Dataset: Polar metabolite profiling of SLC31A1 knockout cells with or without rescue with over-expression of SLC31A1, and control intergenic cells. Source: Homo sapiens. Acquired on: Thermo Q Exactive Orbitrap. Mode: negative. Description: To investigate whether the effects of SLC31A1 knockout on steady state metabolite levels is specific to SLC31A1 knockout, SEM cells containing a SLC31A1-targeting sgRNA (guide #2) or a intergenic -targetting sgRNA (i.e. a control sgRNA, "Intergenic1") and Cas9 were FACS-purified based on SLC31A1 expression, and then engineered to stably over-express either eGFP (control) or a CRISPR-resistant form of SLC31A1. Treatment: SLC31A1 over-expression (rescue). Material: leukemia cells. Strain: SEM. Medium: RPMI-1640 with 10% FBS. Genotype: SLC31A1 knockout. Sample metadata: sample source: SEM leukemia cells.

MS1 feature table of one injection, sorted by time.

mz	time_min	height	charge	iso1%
316.937	10.80	9.2e5	-	-
144.924	10.80	7.5e5	-	-
259.022	10.80	7.4e5	1	14
174.947	10.80	5.7e5	-	-
176.936	10.80	4.7e5	-	-
355.016	10.82	1.2e6	-	-
133.008	10.82	5.2e5	-	-
282.967	10.82	5.1e5	-	-
175.025	10.82	4.2e5	-	-
194.947	10.82	4.2e5	-	-
361.982	10.82	3.7e5	-	-
296.963	10.82	3.5e5	-	-
362.978	10.84	1.4e6	-	-
218.035	10.85	5.7e5	-	-
376.998	10.85	4.9e5	-	-
274.872	10.85	3.4e5	-	-
347.002	10.88	2.8e6	-	-
196.895	10.88	2.6e6	-	-
219.032	10.88	2.4e6	-	-
268.916	10.88	1.3e6	1	23
246.030	10.88	1.2e6	1	19
198.986	10.88	9.0e5	-	-
133.020	10.88	8.3e5	-	-
90.752	10.88	5.8e5	-	-
299.015	10.88	4.1e5	-	-
292.020	10.88	4.0e5	-	-
208.993	10.88	3.6e5	-	-
283.030	10.88	3.5e5	-	-
351.027	10.88	3.4e5	-	-
274.025	10.90	2.3e6	-	-
290.020	10.90	1.3e6	-	-
71.014	10.90	1.3e6	-	-
205.053	10.90	1.1e6	-	-
88.988	10.90	7.6e5	-	-
564.963	10.90	6.7e5	-	-
178.884	10.90	6.1e5	-	-
278.982	10.90	5.4e5	-	-
159.030	10.90	5.1e5	-	-
318.992	10.90	4.9e5	-	-
193.035	10.90	4.5e5	-	-
744.085	10.90	4.4e5	-	-
221.060	10.90	4.2e5	-	-
154.996	10.90	4.1e5	-	-
354.989	10.90	3.7e5	-	-
359.120	10.90	3.3e5	-	-
430.959	10.90	3.3e5	-	-
236.041	10.90	3.2e5	-	-
360.945	10.92	9.6e5	-	-
304.996	10.92	4.5e5	-	-
308.992	10.92	3.7e5	-	-
348.026	10.93	2.6e6	-	-
396.972	10.93	2.5e6	1	13
352.982	10.93	1.2e6	-	-
305.033	10.93	1.1e6	-	-
362.983	10.93	1.1e6	-	-
333.028	10.93	8.8e5	1	17
236.988	10.93	8.6e5	-	-
201.038	10.93	8.5e5	-	-
362.971	10.93	7.8e5	-	-
125.024	10.93	7.0e5	-	-
215.033	10.93	6.9e5	-	-
141.019	10.93	5.4e5	-	-
319.031	10.93	4.5e5	-	-
217.030	10.93	3.8e5	-	-
378.049	10.93	3.5e5	-	-
304.036	10.93	3.2e5	-	-
422.039	10.95	9.4e5	-	-
421.043	10.95	4.4e5	-	-
443.031	10.95	3.6e5	-	-
321.064	10.96	1.4e6	1	9
375.938	10.96	7.2e5	1	23
293.069	10.96	6.6e5	-	-
192.051	10.96	6.3e5	-	-
279.982	10.96	4.7e5	-	-
204.945	10.96	3.6e5	-	-
353.508	10.96	3.5e5	-	-
367.033	10.96	3.4e5	-	-
312.464	10.96	3.4e5	-	-
396.068	10.96	3.3e5	-	-
445.054	10.98	1.1e6	1	16
170.994	10.98	3.4e6	-	-
280.978	10.98	1.5e6	-	-
625.934	10.98	1.1e6	-	-
708.022	10.98	1.1e6	1	38
358.956	10.98	7.7e5	-	-
232.940	10.98	7.5e5	-	-
145.014	10.98	6.8e5	-	-
392.028	10.98	6.8e5	-	-
221.012	10.98	6.0e5	-	-
394.068	10.98	4.3e5	-	-
395.064	11.00	1.5e6	-	-
528.460	11.01	8.2e5	1	47
281.464	11.01	5.9e5	-	-
530.960	11.01	5.4e5	-	-
505.950	11.01	4.6e5	-	-
170.939	11.01	3.8e5	-	-
130.087	11.01	3.4e5	-	-
138.986	11.01	3.1e5	-	-
259.927	11.03	3.3e5	-	-
549.940	11.04	9.2e5	1	29
